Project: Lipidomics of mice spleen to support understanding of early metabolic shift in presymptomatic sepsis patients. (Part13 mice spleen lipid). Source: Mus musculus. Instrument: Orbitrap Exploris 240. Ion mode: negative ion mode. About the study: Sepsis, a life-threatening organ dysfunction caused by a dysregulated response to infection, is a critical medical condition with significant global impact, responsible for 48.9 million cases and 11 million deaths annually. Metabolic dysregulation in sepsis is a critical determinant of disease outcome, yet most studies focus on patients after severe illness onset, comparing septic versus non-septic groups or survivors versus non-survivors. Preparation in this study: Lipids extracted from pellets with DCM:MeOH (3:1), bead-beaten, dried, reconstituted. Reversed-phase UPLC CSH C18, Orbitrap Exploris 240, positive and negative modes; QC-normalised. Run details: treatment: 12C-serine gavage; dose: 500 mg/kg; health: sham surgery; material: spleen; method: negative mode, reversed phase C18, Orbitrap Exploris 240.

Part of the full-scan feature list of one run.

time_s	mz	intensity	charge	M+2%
605	1024.184	5.3e5	-	-
605	998.094	3.6e5	1	-
605	977.175	2.9e5	1	74
606	743.139	1.4e6	1	55
606	1006.120	2.8e5	-	-
607	943.185	2.9e5	1	-
607	727.108	2.1e5	-	-
608	595.101	1.1e6	1	39
608	1076.092	6.0e5	1	-
608	817.158	4.8e5	1	69
608	945.183	3.5e5	1	-
608	1105.083	2.6e5	-	-
609	1072.095	1.1e6	1	-
609	1029.190	6.7e5	1	68
609	1128.167	5.4e5	1	-
609	972.194	3.0e5	1	21
609	724.528	2.6e5	1	-
609	907.208	2.4e5	1	-
609	1074.094	1.2e6	-	-
609	1090.060	4.8e5	-	-
610	1007.165	2.3e6	1	77
610	804.106	1.6e6	1	43
610	1003.170	1.0e6	1	49
610	1001.172	9.1e5	1	-
610	1138.064	9.1e5	1	60
610	1037.119	6.4e5	1	58
610	1079.188	6.2e5	1	104
610	1128.035	5.9e5	1	81
610	1091.062	5.9e5	-	-
610	1036.118	5.2e5	-	-
610	899.151	2.5e5	1	-
611	1102.087	9.3e5	1	45
611	1092.059	7.5e5	1	74
611	1100.089	7.4e5	1	-
611	1136.065	5.8e5	1	-
611	1127.167	5.7e5	-	-
611	921.150	3.8e5	1	81
611	1126.035	3.6e5	1	-
611	898.578	5.0e5	1	-
611	960.549	2.9e5	-	-
612	716.523	1.4e6	1	-
612	1011.204	4.4e5	1	-
613	856.606	4.1e5	1	-
616	1206.061	3.3e5	1	-
616	215.868	2.7e5	-	-
617	953.121	1.2e6	1	82
617	1196.031	6.7e5	1	-
617	1139.153	5.4e5	1	88
617	1187.134	5.3e5	1	89
617	935.111	4.8e5	-	-
617	1208.059	4.6e5	1	56
617	1061.138	4.2e5	1	-
617	1113.139	2.3e5	-	-
618	1198.029	9.4e5	1	62
618	1088.155	6.4e5	1	79
618	1063.136	5.3e5	1	58
618	1187.999	3.2e5	1	81
618	1153.029	3.0e5	1	70
620	926.081	7.6e5	1	-
620	916.053	2.2e5	1	-
620	928.079	8.6e5	1	53
620	936.111	8.2e5	1	84
620	918.051	3.3e5	1	68
621	917.186	1.3e6	1	59
621	977.167	6.5e5	1	67
621	996.088	6.3e5	1	104
621	1006.123	6.1e5	1	76
621	988.044	3.7e5	1	59
621	986.046	2.7e5	1	-
622	903.152	4.7e5	1	59
622	922.081	2.2e5	1	105
622	971.201	3.2e5	1	38
623	945.182	4.4e5	1	57
624	943.184	4.0e5	1	-
624	736.528	4.1e5	1	-
624	1128.172	4.1e5	-	-
624	1141.084	2.5e5	-	-
624	1013.090	2.4e5	-	-
625	995.077	5.2e5	-	-
625	897.153	4.9e5	-	-
625	359.083	2.3e5	-	-
625	502.859	2.2e5	-	-
626	507.121	9.2e5	1	38
626	790.145	6.1e5	-	-
626	1129.116	4.6e5	-	-
626	1132.126	2.8e5	-	-
626	248.900	2.3e5	-	-
626	372.901	2.2e5	-	-
626	985.205	8.8e5	1	34
626	1069.144	4.2e5	-	-
626	1143.083	3.8e5	1	-
626	672.100	3.1e5	-	-
627	461.116	2.1e6	1	21
627	1100.213	1.2e6	-	-
627	875.145	1.2e6	1	-
627	890.197	8.1e5	1	40
627	1079.172	4.9e5	-	-
627	310.931	2.8e5	-	-
627	673.096	2.6e5	-	-
628	789.144	1.0e6	-	-
628	1012.201	9.1e5	1	-
628	1071.155	4.3e5	1	-
628	1128.116	3.5e5	-	-
628	1069.216	3.2e5	-	-
628	731.176	2.7e5	-	-
628	889.196	8.1e5	-	-
628	1123.137	5.7e5	-	-
628	201.071	4.4e5	-	-
628	1133.129	3.6e5	-	-
628	898.503	2.4e5	-	-
629	834.526	2.0e6	-	-
629	203.087	1.6e6	-	-
629	964.484	7.3e5	-	-
629	902.513	6.9e5	1	-
629	1111.106	4.9e5	-	-
629	1164.122	4.9e5	1	-
629	1121.136	4.8e5	-	-
629	1140.237	4.6e5	-	-
629	791.143	4.5e5	-	-
629	1151.128	3.7e5	-	-
629	1101.212	6.7e5	-	-
629	671.099	4.4e5	-	-
629	1032.470	3.6e5	-	-
629	1073.156	3.6e5	-	-
629	731.105	3.0e5	-	-
629	1006.245	2.8e5	-	-
630	1166.120	9.0e5	-	-
630	1029.142	7.8e5	-	-
630	203.074	7.5e5	-	-
630	1071.148	5.5e5	-	-
630	1138.246	4.7e5	-	-
630	256.817	3.8e5	-	-
630	1045.172	3.7e5	1	-
630	1130.119	3.2e5	-	-
630	315.058	3.1e5	-	-
630	825.501	2.6e5	-	-
631	298.047	1.3e6	-	-
631	1059.232	9.0e5	1	71
631	1139.239	7.0e5	-	-
631	803.196	6.9e5	-	-
631	804.197	6.2e5	1	40
631	1145.085	5.3e5	1	-
631	1141.230	5.2e5	-	-
631	1128.127	5.2e5	-	-
631	1155.132	4.9e5	-	-
631	1145.199	4.8e5	1	-
631	965.488	4.6e5	-	-
631	256.568	4.5e5	2	-
631	256.318	4.0e5	-	-
631	1168.119	4.0e5	-	-
631	243.053	3.2e5	-	-
631	1175.162	3.2e5	-	-
631	256.810	3.1e5	-	-
631	850.501	2.7e5	-	-
631	896.496	1.2e6	1	-
631	835.529	9.4e5	1	-
631	951.143	7.3e5	-	-
631	1080.173	6.1e5	-	-
631	729.177	5.1e5	-	-
631	1122.139	4.8e5	-	-
631	1152.130	4.4e5	1	-
631	317.072	4.1e5	-	-
631	864.505	4.1e5	-	-
631	1005.244	4.0e5	-	-
631	1086.250	3.5e5	-	-
631	1150.129	3.4e5	-	-
632	1026.109	1.4e6	1	55
632	1050.252	9.4e5	-	-
632	299.044	8.2e5	-	-
632	390.095	7.8e5	-	-
632	1137.247	5.2e5	-	-
632	730.178	5.0e5	-	-
632	824.497	4.4e5	-	-
632	1044.175	3.6e5	-	-
632	951.233	3.2e5	1	-
632	1038.228	3.2e5	-	-
632	1040.229	2.5e5	-	-
633	1070.144	4.4e5	-	-
633	1088.248	3.3e5	-	-
633	256.560	2.6e5	-	-
633	203.082	5.4e5	-	-
634	743.542	4.5e5	-	-
635	952.144	6.0e5	-	-
635	891.176	4.5e5	1	-
635	1167.121	4.4e5	-	-
635	802.127	4.3e5	-	-
635	1048.238	4.3e5	-	-
635	1043.176	3.6e5	-	-
635	1174.152	3.4e5	-	-
635	1147.197	3.0e5	1	-
635	505.052	2.6e5	-	-
635	1029.170	9.3e5	1	-
635	957.120	2.4e5	-	-
635	1074.158	2.4e5	-	-
635	935.111	2.1e5	-	-
636	1025.170	2.2e6	-	-
636	742.539	7.7e5	-	-
636	1130.117	3.4e5	-	-
636	644.106	2.5e5	-	-
636	982.227	2.2e5	-	-
